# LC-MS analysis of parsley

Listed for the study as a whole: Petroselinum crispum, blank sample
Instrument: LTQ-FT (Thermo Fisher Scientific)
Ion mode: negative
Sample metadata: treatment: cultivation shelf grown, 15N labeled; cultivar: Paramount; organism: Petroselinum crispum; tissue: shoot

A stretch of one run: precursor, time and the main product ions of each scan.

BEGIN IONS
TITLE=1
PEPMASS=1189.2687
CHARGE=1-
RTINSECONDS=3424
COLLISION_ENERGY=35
453.2892 3
485.5277 2
539.3917 2
647.1514 2
673.5134 1
767.7021 1
879.7419 4
881.4501 4
1145.2054 100
1145.8491 1
1153.4661 3
1156.6705 2
1167.5454 1
1170.4993 2
END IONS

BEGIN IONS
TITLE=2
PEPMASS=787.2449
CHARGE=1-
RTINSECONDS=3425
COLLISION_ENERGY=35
269.2044 8
473.3633 2
517.3168 1
587.2525 100
605.2372 8
727.2681 1
745.1439 1
769.2516 1
END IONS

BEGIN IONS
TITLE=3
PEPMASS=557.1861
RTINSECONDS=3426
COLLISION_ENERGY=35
349.1202 2
471.2397 3
513.1837 100
END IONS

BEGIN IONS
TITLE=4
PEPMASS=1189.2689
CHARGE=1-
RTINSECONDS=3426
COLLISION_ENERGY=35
470.8013 3
533.0219 3
561.4602 2
569.3358 14
623.7563 3
717.1887 5
795.2003 8
863.4779 3
981.3899 5
1102.5896 3
1144.7271 21
1145.3663 100
1157.7677 3
1171.3214 13
END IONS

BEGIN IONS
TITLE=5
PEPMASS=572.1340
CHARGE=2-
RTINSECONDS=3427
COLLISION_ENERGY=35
269.1381 6
471.1818 46
472.2926 10
473.3270 6
495.2353 6
539.1124 22
551.4371 5
587.2806 14
605.2703 100
606.2661 17
629.3853 12
631.2943 5
673.1496 28
674.2163 5
END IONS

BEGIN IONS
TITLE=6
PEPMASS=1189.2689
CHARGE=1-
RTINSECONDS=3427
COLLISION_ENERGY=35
673.2014 1
1145.2314 100
1146.3270 7
END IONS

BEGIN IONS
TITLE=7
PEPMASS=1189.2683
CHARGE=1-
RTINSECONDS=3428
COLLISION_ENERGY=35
557.4064 2
569.2000 5
605.4733 1
647.3738 2
716.6511 3
721.2325 1
734.1772 1
999.2415 3
1033.1155 2
1084.3929 2
1145.3149 100
1171.4921 3
END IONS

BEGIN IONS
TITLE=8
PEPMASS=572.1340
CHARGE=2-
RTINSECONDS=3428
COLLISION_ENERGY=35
427.2227 5
471.1774 44
472.1139 8
473.1778 5
495.2845 6
539.0978 25
551.4021 6
587.2288 15
605.2829 100
606.3029 15
629.2923 9
631.3144 6
673.1451 25
674.2957 6
END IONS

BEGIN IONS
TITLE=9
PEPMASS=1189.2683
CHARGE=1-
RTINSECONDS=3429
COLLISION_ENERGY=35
539.1217 2
1103.0792 1
1145.1912 100
1146.1632 4
END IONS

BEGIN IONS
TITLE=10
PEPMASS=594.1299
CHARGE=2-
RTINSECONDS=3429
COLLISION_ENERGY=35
284.2159 8
299.2081 100
300.1363 40
341.0496 12
494.0474 9
503.5917 10
509.0262 4
533.4666 7
547.2818 8
548.8619 12
549.7639 7
558.1155 7
575.4062 18
576.6307 6
END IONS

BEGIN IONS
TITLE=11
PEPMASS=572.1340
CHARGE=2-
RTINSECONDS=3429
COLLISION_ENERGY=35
471.2140 41
472.2339 14
495.2075 5
539.1104 26
540.1736 7
551.6343 7
587.2448 15
605.2505 100
606.2814 30
629.2383 10
631.2237 5
673.1429 31
674.1396 6
981.1575 6
END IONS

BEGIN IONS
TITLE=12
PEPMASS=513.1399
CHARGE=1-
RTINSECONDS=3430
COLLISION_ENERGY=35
163.0210 39
186.9191 3
325.1823 7
349.1359 100
367.0871 4
369.2689 2
409.2850 2
411.1661 13
469.2549 35
END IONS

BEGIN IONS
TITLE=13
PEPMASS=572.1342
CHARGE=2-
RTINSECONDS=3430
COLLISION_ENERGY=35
427.3719 4
471.1794 47
472.2321 14
473.2949 5
495.2090 7
539.1136 20
540.1594 5
587.2518 11
588.3355 3
605.2750 100
606.2584 14
629.2937 9
631.2487 9
673.2014 17
END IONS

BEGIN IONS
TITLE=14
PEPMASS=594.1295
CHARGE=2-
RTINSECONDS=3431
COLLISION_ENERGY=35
284.0776 14
297.2073 5
299.1589 100
300.1213 30
342.0891 7
352.4572 5
353.1410 5
361.0759 5
461.3127 5
545.4028 7
547.2981 9
549.4064 5
575.1130 9
576.3347 6
END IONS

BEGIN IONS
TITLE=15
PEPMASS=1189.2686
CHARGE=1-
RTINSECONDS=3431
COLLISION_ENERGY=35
1103.4917 1
1145.1929 100
1146.2314 8
END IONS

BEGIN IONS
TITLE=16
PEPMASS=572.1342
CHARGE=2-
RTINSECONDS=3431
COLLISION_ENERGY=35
471.1655 41
472.2054 13
473.3453 8
495.2207 6
539.1199 29
540.1484 6
551.4801 6
587.2463 18
605.2985 100
606.3472 35
629.3417 10
631.2427 7
673.2041 22
674.1846 7
END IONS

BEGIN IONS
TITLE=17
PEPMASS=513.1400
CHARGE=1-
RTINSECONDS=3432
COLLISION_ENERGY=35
145.0137 1
162.9918 46
325.2016 4
349.2073 100
367.2193 1
411.2477 3
469.3120 30
END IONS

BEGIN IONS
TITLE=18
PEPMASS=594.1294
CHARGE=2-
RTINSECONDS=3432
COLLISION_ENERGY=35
284.1317 16
285.1268 6
299.1201 100
300.1523 55
446.1026 7
474.5125 10
507.4875 6
532.6523 12
533.5530 13
547.3989 23
548.5730 7
575.3257 14
584.1033 14
605.6024 7
END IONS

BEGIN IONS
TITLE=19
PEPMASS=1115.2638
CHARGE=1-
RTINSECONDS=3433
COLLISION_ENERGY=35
547.5389 13
799.3412 12
896.6179 13
916.3744 7
953.2367 6
1015.1176 5
1027.3491 100
1036.7728 29
1065.4912 13
1067.6875 7
1070.6919 11
1082.5228 9
1093.7069 10
1096.1694 9
END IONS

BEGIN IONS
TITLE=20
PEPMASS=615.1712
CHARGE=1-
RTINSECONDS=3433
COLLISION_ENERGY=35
307.1519 20
425.2324 15
427.2820 39
428.3157 13
451.2884 25
469.2498 94
470.2958 36
471.2319 100
472.2877 28
509.3759 14
510.3392 8
513.1662 28
514.2935 12
553.2453 20
END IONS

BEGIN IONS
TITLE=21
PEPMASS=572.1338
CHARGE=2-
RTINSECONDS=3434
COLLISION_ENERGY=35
471.2139 40
472.1965 13
473.2976 8
495.2776 9
539.2310 25
551.2991 8
587.2342 12
605.2275 100
606.2665 29
629.1868 13
630.2861 7
631.2592 8
673.1206 29
674.2338 9
END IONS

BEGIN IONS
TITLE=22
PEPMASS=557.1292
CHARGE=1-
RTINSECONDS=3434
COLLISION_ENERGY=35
349.1685 2
471.1849 3
513.1646 100
END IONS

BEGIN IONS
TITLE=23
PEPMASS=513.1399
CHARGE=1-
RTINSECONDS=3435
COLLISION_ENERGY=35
162.9852 43
186.9062 2
217.1518 1
227.2239 1
307.1362 2
325.2269 7
349.1094 100
367.2789 4
369.4490 1
411.2173 6
469.2794 33
483.2905 1
495.3499 2
END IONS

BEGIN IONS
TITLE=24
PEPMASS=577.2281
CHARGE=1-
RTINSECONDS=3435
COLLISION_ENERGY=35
173.0567 11
174.9480 17
191.0692 5
215.1206 3
318.9070 6
459.2955 20
481.3699 3
497.2629 4
515.4185 13
517.2489 38
531.3336 4
532.7125 7
541.1177 11
559.3492 100
END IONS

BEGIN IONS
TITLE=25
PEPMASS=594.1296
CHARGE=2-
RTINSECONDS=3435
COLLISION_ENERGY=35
284.0928 18
285.0941 16
299.1160 62
300.1647 100
457.3707 21
474.0980 15
490.1842 25
539.6516 14
548.2532 17
551.5008 26
558.7156 13
572.2754 14
576.7512 14
585.4620 15
END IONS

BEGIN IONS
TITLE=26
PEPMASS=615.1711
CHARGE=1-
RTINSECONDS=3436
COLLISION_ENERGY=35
307.2535 19
425.1721 13
427.2477 40
428.3269 14
451.1039 17
469.1833 100
470.4117 50
471.2387 75
472.2560 34
509.1978 15
510.3128 8
513.1680 24
514.2619 8
553.2604 20
END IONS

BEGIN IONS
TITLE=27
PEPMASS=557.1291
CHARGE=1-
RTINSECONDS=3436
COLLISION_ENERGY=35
349.1727 2
471.2957 3
513.2524 100
END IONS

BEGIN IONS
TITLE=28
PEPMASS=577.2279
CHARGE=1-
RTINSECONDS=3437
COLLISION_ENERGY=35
175.0953 18
187.1260 10
202.8738 8
215.0164 27
233.1117 10
390.3409 8
405.1716 9
429.3439 11
493.1965 8
515.3292 20
517.3391 60
531.2066 52
533.2895 7
559.2753 100
END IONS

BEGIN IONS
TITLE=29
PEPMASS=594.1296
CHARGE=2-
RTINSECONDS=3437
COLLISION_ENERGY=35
284.0198 20
285.2054 20
299.0566 65
300.1370 86
301.4029 11
394.4696 13
442.6806 12
443.3701 14
457.6332 22
494.4369 14
532.1819 12
548.4431 19
572.3771 100
575.8640 15
END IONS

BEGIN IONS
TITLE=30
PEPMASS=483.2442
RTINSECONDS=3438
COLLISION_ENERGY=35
437.3776 100
439.2406 9
END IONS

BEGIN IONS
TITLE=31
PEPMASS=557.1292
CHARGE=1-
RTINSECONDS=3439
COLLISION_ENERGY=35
349.1331 2
471.2217 4
513.1674 100
END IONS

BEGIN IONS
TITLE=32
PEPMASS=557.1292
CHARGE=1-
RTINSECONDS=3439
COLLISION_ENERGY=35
349.2288 1
350.3245 1
470.0938 1
471.1764 1
472.1674 2
513.2986 71
514.1830 100
END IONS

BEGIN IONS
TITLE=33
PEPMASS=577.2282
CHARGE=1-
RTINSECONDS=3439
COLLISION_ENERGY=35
175.1404 24
214.9458 18
353.1478 6
400.8903 9
405.2324 12
429.4130 12
459.4793 20
501.2297 7
515.1278 6
517.2411 79
531.5411 12
533.4673 8
555.6082 12
559.3305 100
END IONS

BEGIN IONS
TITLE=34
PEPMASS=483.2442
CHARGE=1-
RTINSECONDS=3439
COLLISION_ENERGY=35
437.2877 100
439.2688 7
END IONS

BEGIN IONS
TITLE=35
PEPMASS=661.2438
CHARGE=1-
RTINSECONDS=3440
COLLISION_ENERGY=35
215.0980 1
231.1463 3
244.1781 3
259.1686 44
303.1654 100
357.1142 33
358.2227 1
577.2665 5
585.3493 13
589.1318 3
617.3450 10
628.6169 3
629.3422 22
643.4031 5
END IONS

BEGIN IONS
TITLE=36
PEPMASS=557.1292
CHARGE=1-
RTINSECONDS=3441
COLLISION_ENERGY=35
349.2377 3
350.2211 1
471.2589 3
472.2738 2
513.1968 90
514.1874 100
539.2319 1
END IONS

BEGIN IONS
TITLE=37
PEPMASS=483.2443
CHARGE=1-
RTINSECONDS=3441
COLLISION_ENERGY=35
437.2755 100
439.3385 4
END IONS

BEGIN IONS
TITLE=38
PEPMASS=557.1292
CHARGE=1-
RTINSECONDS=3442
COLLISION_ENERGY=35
300.9800 2
397.1754 3
415.2682 2
455.4513 6
471.3021 3
471.9407 1
473.2994 5
499.3419 6
513.1776 10
514.1727 12
515.1699 100
517.5322 14
541.2656 10
END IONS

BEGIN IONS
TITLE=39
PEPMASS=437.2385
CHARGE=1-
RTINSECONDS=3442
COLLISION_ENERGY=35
159.0553 1
161.0235 11
233.1270 2
275.2512 2
293.1368 2
305.2099 100
419.2042 2
END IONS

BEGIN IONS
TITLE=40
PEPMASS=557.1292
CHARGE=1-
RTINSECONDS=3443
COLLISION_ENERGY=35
163.0717 1
349.1744 2
471.2422 3
472.2756 3
513.1786 89
514.1890 100
535.6910 2
540.4243 1
END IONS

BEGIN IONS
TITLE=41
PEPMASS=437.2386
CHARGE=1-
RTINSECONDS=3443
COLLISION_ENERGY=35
143.0233 2
158.9157 2
161.0188 11
232.9559 2
293.1843 2
305.2108 100
END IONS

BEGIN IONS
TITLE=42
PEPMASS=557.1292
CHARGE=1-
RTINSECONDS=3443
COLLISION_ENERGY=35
301.2087 2
335.2206 2
349.2227 1
415.1521 4
455.3855 4
457.1781 2
471.1922 5
473.3434 4
499.4388 5
513.3826 12
514.2241 17
515.2405 100
517.4584 6
541.3104 6
END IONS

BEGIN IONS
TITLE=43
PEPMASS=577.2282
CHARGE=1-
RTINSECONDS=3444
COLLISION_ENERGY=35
174.8474 25
178.8837 14
191.0890 22
214.8437 21
405.3325 19
423.3636 31
444.2307 15
460.2552 16
517.2264 78
518.3430 35
532.3934 68
534.4299 40
559.3385 100
560.4194 82
END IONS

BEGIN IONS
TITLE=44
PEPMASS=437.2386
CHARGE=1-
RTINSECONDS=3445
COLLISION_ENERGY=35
158.8538 1
161.0176 13
233.1425 4
275.2704 1
293.2322 2
305.2423 100
END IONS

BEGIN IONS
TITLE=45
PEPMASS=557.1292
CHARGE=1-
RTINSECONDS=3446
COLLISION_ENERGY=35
301.1078 3
351.1686 2
415.2569 2
471.3533 3
472.1992 2
473.3255 2
497.3701 2
499.3604 3
513.2939 11
514.2422 22
515.1933 100
517.3798 8
523.1263 2
541.4407 7
END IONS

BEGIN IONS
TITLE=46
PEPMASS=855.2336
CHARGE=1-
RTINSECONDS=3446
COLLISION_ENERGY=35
563.3721 2
587.2789 4
605.2927 3
674.0507 3
690.3847 3
691.3476 4
767.1594 3
767.8826 3
769.3991 2
794.2726 2
810.1329 8
811.2952 100
827.2496 4
837.0881 3
END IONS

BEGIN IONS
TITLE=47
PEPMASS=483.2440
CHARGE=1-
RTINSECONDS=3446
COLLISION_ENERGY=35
437.4495 18
438.3015 100
439.1013 1
440.3276 3
444.8886 1
466.4546 1
END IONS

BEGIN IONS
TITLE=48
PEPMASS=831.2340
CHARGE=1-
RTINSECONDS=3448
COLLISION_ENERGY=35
619.1258 2
654.6996 4
655.6076 1
696.0757 1
701.5090 1
769.7875 2
786.8212 23
787.4561 100
812.3697 3
813.4089 1
END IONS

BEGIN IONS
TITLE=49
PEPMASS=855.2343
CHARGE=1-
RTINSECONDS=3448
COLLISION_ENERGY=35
537.3608 2
545.1074 5
588.3327 3
605.2802 2
678.5034 2
679.2422 4
724.3022 3
758.3957 2
810.5501 20
811.3323 100
819.1211 2
822.0778 2
836.3970 4
837.2700 7
END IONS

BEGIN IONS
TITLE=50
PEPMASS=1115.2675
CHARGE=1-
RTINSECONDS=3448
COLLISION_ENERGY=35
483.5405 5
564.3001 7
594.2020 3
645.6110 3
815.5005 2
834.6083 4
951.8893 3
1027.3352 100
1070.7633 14
1071.4268 8
1078.6067 5
1083.1576 3
1087.7842 2
1096.6865 6
END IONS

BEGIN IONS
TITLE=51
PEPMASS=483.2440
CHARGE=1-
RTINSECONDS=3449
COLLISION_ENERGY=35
255.1061 1
437.2821 15
438.3158 100
439.2954 2
440.2682 6
END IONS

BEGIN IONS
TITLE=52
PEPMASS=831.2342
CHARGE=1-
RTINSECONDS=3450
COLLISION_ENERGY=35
557.1506 1
580.3369 1
654.4301 1
655.6173 1
769.7049 1
786.4058 12
787.3714 100
789.1041 2
799.4061 1
801.1932 1
808.5800 1
812.4247 1
813.4511 3
815.0371 1
END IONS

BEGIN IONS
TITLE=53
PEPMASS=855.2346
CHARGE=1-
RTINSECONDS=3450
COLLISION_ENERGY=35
343.2130 1
585.2878 2
587.2776 4
630.6333 1
679.4568 1
724.4494 1
766.9468 3
769.7103 2
788.7633 2
805.3986 1
811.2160 100
823.3601 3
832.8395 2
836.6133 2
END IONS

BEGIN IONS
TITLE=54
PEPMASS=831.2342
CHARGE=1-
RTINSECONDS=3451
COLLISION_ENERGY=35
488.3040 1
623.6670 1
651.5153 2
655.7421 2
656.6837 3
746.2744 3
769.4290 2
771.3096 1
787.3327 100
788.3548 33
795.3433 1
803.5286 2
813.4002 5
814.6549 2
END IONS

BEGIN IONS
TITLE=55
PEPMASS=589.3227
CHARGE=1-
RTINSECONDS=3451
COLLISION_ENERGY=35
271.0557 6
289.2182 6
299.2129 11
421.3026 8
423.3505 7
453.2703 6
465.3322 100
466.4151 6
517.4056 5
543.3753 5
545.1031 23
547.4070 15
561.3263 6
571.2737 17
END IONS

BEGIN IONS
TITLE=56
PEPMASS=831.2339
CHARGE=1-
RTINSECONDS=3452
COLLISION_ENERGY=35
549.5992 1
618.2110 1
637.8580 1
654.4260 1
655.5637 2
744.5536 1
786.4536 11
787.4036 100
808.4866 1
812.5952 1
813.5480 3
END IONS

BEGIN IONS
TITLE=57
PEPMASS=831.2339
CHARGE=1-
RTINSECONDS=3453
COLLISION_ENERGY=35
505.4018 2
507.4759 2
571.5241 2
599.3781 2
628.0584 2
655.5612 8
656.5547 4
769.7330 6
787.3531 100
788.4100 84
789.4368 3
802.4727 2
813.4724 6
814.3829 5
END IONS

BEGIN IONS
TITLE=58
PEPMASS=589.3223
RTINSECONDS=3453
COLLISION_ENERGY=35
240.9927 4
269.1062 5
271.2379 6
299.1279 12
421.3607 5
452.1843 7
453.2324 10
465.3522 100
517.4066 4
529.3656 5
545.3072 9
559.3058 4
561.2769 4
571.1135 11
END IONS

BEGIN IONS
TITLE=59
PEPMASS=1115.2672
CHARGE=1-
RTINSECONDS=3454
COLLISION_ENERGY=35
588.1625 4
659.3601 5
705.4761 5
805.5823 5
939.5928 4
968.4235 6
979.3870 6
996.5157 6
1027.3145 100
1070.1536 13
1071.1815 14
1080.1113 5
1085.5828 4
1096.4106 8
END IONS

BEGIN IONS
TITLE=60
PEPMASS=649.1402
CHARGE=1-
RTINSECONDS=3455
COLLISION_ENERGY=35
275.0176 15
457.2971 15
561.3366 7
563.0249 10
565.1390 6
577.2563 8
587.4476 6
603.8416 6
605.2303 100
611.3322 5
613.3997 6
616.3815 5
617.4653 13
631.1229 25
END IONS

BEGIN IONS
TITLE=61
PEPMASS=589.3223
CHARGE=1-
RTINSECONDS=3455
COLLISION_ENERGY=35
224.1471 3
269.1075 6
271.1404 5
289.2846 5
299.2155 13
313.2896 4
391.3044 4
452.6830 3
465.2874 100
529.3638 6
545.3247 11
547.0101 8
561.3494 14
571.4028 9
END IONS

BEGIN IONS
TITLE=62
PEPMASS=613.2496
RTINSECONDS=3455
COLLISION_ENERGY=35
307.0013 23
423.4138 26
465.2556 25
479.2042 18
527.0845 34
528.1332 17
541.5502 14
551.2747 65
567.3629 39
569.3799 100
572.3755 14
575.1727 21
577.2629 37
595.1196 59
END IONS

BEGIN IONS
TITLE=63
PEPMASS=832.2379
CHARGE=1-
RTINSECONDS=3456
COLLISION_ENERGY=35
655.6797 5
669.5270 5
690.2409 3
713.6069 3
759.3234 8
769.4062 4
773.2956 3
787.3193 100
788.3779 94
789.6365 7
799.4348 2
808.8386 4
810.3685 3
813.4005 7
END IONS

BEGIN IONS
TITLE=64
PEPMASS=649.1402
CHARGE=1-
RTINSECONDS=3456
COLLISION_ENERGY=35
275.2000 100
457.2528 31
518.2964 19
573.6729 15
587.2183 16
588.2313 16
590.2506 17
603.5800 17
605.4228 66
606.4472 100
612.0887 24
618.1157 17
631.6190 28
632.3616 79
END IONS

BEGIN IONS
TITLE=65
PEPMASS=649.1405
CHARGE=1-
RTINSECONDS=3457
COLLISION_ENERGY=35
275.1532 11
457.3516 25
463.1832 11
565.3865 10
573.3368 11
587.3937 11
588.2043 10
589.1071 9
604.1506 19
605.3599 100
616.3649 14
617.1708 8
630.4272 10
631.2486 48
END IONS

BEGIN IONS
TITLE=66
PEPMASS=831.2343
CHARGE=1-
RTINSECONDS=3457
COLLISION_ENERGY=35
656.8998 3
671.9272 1
746.7043 1
769.4492 1
788.2480 50
789.3094 100
814.3990 3
815.3279 3
END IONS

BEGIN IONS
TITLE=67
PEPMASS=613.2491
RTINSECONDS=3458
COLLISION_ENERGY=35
269.1874 36
277.1615 20
343.2254 17
362.8980 23
418.4831 22
450.3928 37
525.2540 51
527.2911 39
537.5869 17
569.2122 100
583.4193 24
585.5123 21
587.2809 18
595.2734 21
END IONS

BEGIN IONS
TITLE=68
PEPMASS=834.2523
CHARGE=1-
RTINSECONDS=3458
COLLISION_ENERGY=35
545.2452 2
588.4203 1
748.5002 1
789.3221 100
790.3801 32
801.2337 2
815.6102 2
816.6531 1
END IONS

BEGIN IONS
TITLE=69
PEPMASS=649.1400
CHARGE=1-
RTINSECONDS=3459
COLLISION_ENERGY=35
275.0960 24
373.3047 12
445.3801 6
457.2388 26
547.2319 7
562.6409 5
563.3309 5
587.2702 5
603.3564 6
604.3155 20
605.2831 100
616.3836 6
617.4378 12
631.0682 21
END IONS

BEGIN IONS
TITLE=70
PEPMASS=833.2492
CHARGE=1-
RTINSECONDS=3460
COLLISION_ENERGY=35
742.6278 1
747.1180 3
772.2930 1
786.8057 1
788.5045 51
789.3516 100
810.8498 2
814.6155 2
815.3971 2
END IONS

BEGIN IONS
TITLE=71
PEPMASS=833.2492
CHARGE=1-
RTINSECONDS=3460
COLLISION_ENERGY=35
269.1423 1
419.1494 1
545.1923 1
720.3251 1
747.7430 1
769.0612 1
789.2726 100
790.3962 39
797.2969 1
802.6275 1
816.5410 2
END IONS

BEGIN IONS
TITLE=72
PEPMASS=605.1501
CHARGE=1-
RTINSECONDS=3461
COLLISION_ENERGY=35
269.0914 100
311.2188 6
443.2296 5
455.2420 3
473.2588 27
545.2379 35
559.5135 1
560.3803 6
561.4592 3
563.2961 64
586.4760 3
587.3856 6
END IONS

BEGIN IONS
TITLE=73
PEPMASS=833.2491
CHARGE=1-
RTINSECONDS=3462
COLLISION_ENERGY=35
770.3118 1
787.6265 1
788.3228 20
789.3096 100
814.2940 2
815.2436 2
END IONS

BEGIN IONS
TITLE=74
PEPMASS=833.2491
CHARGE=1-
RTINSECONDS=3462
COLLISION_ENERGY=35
268.9848 1
563.4406 1
587.4432 2
734.3164 1
767.1946 2
773.6561 2
789.3319 100
790.4297 38
815.3626 2
END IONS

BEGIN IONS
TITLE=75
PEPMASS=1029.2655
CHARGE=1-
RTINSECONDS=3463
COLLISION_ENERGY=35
531.1077 5
619.4974 8
635.3443 4
821.3606 5
823.6964 4
853.4082 6
888.9210 6
943.4214 6
956.9093 6
966.7844 12
967.7723 15
985.3804 100
993.6365 6
1011.3203 8
END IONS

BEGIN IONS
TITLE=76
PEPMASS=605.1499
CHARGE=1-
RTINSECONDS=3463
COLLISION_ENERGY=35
269.0672 100
311.0051 4
413.3466 1
443.1935 5
455.1904 3
473.2101 31
532.2767 1
542.6141 1
545.2516 42
560.2946 8
561.3571 3
563.2388 62
586.2991 3
587.3600 7
END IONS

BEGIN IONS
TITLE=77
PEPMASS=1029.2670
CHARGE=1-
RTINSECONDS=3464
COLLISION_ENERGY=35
431.4139 4
457.2413 5
632.2419 4
642.1054 7
657.7490 4
830.8599 5
835.3320 7
867.0018 6
941.4701 5
943.2142 6
960.0667 9
984.3921 18
985.4060 100
1011.1349 10
END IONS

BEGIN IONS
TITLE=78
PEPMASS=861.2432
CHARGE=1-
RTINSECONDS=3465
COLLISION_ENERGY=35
817.2531 100
842.4061 1
END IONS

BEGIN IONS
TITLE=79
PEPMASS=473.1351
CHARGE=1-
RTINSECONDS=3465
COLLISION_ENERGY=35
145.0861 3
162.9253 83
164.0642 41
165.0870 12
269.0647 12
307.0871 62
308.1406 100
309.2203 56
325.2000 41
326.1757 65
327.1487 44
427.3573 4
428.2675 27
429.2509 32
END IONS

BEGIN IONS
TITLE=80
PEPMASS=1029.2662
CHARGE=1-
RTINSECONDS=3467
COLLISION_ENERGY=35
408.4946 9
421.2733 26
465.4340 7
583.4100 6
638.7845 16
657.2771 24
702.4167 3
703.1738 5
721.5743 4
823.5090 9
863.3092 6
937.5740 8
984.6266 29
985.3258 100
END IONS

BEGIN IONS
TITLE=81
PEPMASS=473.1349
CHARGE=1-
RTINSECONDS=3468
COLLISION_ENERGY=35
145.0131 5
145.9365 3
162.9779 67
164.0034 38
165.0744 5
307.1561 62
308.1502 100
309.2302 27
325.1273 40
326.1213 69
327.2164 17
427.3838 5
428.2516 38
429.2986 13
END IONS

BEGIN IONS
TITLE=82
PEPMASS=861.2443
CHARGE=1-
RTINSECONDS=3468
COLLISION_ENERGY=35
816.8291 14
817.4332 100
END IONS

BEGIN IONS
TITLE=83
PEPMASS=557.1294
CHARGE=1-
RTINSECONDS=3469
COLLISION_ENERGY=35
349.2625 3
471.3195 4
513.1783 100
END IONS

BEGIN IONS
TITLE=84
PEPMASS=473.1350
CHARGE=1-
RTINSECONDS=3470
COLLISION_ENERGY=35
145.0547 5
145.9852 3
162.9859 61
163.9805 39
165.0245 5
290.1725 2
307.1174 67
308.1145 100
309.1607 19
325.1441 41
326.1018 69
327.1956 16
428.1495 41
429.2636 8
END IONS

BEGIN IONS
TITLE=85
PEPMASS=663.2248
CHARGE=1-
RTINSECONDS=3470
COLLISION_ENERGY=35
305.2056 2
539.1726 1
543.4124 2
545.3334 2
586.5388 6
587.3363 83
603.2617 1
613.2802 2
619.2579 7
631.2355 100
645.4028 3
END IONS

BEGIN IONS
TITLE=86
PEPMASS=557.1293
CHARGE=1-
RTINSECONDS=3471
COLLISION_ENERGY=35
349.2746 2
469.2304 1
471.1788 2
513.2509 100
535.2073 2
END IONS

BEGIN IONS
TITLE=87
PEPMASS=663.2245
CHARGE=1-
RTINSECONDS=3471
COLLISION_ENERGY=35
305.2919 2
539.0411 2
543.1971 2
545.2856 3
586.6622 9
587.3157 94
613.2515 1
619.3354 5
630.5844 10
631.2463 100
645.3932 2
END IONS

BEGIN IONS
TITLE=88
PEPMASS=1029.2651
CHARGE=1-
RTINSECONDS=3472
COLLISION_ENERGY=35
436.2357 4
444.3621 4
719.2435 3
722.3159 14
825.4882 11
882.4515 10
887.0243 7
899.4510 3
942.4464 4
943.8556 5
968.6046 3
986.3049 100
998.3192 6
1012.3887 6
END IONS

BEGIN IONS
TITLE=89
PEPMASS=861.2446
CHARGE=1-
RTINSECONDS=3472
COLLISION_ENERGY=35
605.2231 2
816.6181 10
817.3066 100
838.7433 2
END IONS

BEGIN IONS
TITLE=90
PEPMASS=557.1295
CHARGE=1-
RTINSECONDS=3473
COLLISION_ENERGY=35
349.2498 2
471.1983 5
511.3069 1
513.1573 100
535.1790 1
539.2178 1
END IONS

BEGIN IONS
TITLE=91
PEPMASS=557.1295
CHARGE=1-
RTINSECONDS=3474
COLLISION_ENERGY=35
350.2249 1
472.2788 2
513.1531 10
514.0489 100
535.0593 2
535.7321 13
END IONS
